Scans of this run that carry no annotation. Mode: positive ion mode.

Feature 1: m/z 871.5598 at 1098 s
108.081 2
130.065 32
186.128 100
278.211 41
311.258 69
327.289 6
514.425 3
686.436 67
869.540 11

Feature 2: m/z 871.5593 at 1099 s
130.065 33
184.112 10
186.127 100
278.211 53
296.221 11
311.257 73
327.291 3
514.424 7
686.437 74
869.543 12

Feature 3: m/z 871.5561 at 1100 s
108.081 3
130.065 34
184.112 8
186.128 100
246.186 4
278.212 54
296.222 13
311.258 68
327.289 4
514.425 5
686.437 70
869.540 7

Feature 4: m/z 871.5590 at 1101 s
108.080 3
130.065 35
186.128 100
278.212 56
296.222 14
311.258 65
339.290 3
376.188 3
450.225 3
514.425 7
686.438 77
871.555 5

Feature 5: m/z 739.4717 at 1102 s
195.003 7
348.254 27
386.269 20
640.494 100
658.503 33
681.451 23

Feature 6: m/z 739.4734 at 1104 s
83.085 5
286.181 12
348.255 26
386.268 17
549.487 11
640.494 100
658.505 30
681.449 24

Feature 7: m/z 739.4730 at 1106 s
195.003 9
330.243 23
348.255 21
386.269 19
549.488 14
640.494 100
658.503 31
681.450 20

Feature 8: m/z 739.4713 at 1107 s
195.003 13
330.243 18
348.254 23
386.270 20
549.487 22
640.492 100
658.502 28
681.449 15

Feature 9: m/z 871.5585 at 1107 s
130.065 28
184.112 87
186.128 100
278.212 58
296.222 15
311.258 87
339.290 10
362.268 11
442.237 4
461.317 17
479.326 8
514.424 6
686.437 66
869.540 83

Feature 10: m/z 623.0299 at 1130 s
125.990 14
289.943 23
306.243 31
320.257 24
331.953 33
351.959 22
373.963 11
386.305 13
393.970 51
413.978 24
540.007 81
558.016 32
623.031 100

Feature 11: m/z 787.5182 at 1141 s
86.096 4
184.073 100
303.243 30
321.253 8
615.508 37
787.521 56

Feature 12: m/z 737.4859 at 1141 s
124.999 7
220.169 6
311.257 5
347.270 25
427.236 69
501.272 16
737.485 100

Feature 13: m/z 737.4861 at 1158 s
95.085 7
125.000 5
191.142 5
289.216 27
347.269 21
427.235 56
501.273 16
737.482 100

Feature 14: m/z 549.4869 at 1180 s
67.055 5
81.070 12
95.085 22
121.101 8
549.486 100

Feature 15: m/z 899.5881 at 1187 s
130.065 33
186.127 100
278.211 51
296.222 13
339.290 47
542.455 5
714.470 68

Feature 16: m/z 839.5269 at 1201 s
130.065 35
186.128 100
310.180 5
400.188 5
654.412 44

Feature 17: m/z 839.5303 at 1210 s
130.065 35
186.128 100
400.188 5
654.412 43
839.535 4

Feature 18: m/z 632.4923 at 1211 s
81.070 3
94.065 6
121.101 3
135.117 3
220.170 100
287.203 4
302.224 6
311.259 17
321.255 8
377.281 7
612.474 8
614.476 5

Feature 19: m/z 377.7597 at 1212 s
69.069 3
81.070 4
83.085 3
94.065 11
95.085 4
97.101 2
121.101 2
135.117 2
220.170 12
233.201 28
238.180 8
276.196 5
280.263 9
303.244 9
307.250 100
321.254 32

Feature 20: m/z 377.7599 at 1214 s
81.069 4
83.085 3
94.065 10
95.085 4
121.101 2
220.170 12
233.201 28
238.180 7
276.196 5
280.264 10
303.243 10
307.250 100
321.254 31
359.269 3

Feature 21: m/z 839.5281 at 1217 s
130.065 35
184.112 16
186.128 100
400.189 6
654.413 45

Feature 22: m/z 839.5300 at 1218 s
130.065 40
184.112 21
186.128 100
311.259 4
400.188 7
654.413 46
837.515 20

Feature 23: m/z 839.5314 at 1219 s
130.065 39
184.112 28
186.128 100
264.196 4
311.259 6
400.188 6
654.412 47
837.517 24

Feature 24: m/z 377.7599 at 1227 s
69.070 3
81.070 3
83.085 4
94.065 10
95.085 5
97.101 2
121.101 2
220.170 12
233.201 29
238.180 7
276.197 5
280.264 10
303.243 10
307.250 100
321.254 32

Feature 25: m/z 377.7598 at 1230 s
69.070 3
81.070 5
83.085 4
94.065 11
95.086 5
97.102 3
121.101 3
220.170 13
233.202 29
238.180 8
276.197 5
280.264 10
303.244 11
307.251 100
321.254 34

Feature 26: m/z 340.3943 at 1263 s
85.101 4
338.342 11
340.394 100

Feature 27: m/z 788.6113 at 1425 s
86.096 4
184.073 100
786.601 10
788.614 12

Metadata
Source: Vibrio
Instrument: impact II
Preparation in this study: Cultures on agar or in broth extracted with 2:2:1 MeOH:EtOAc:H2O, wet or lyophilized; LC-MS/MS on a Bruker impact II QTOF.
Extract: Lyophilized
Medium: agar
Strain: Of5-H9
Dataset: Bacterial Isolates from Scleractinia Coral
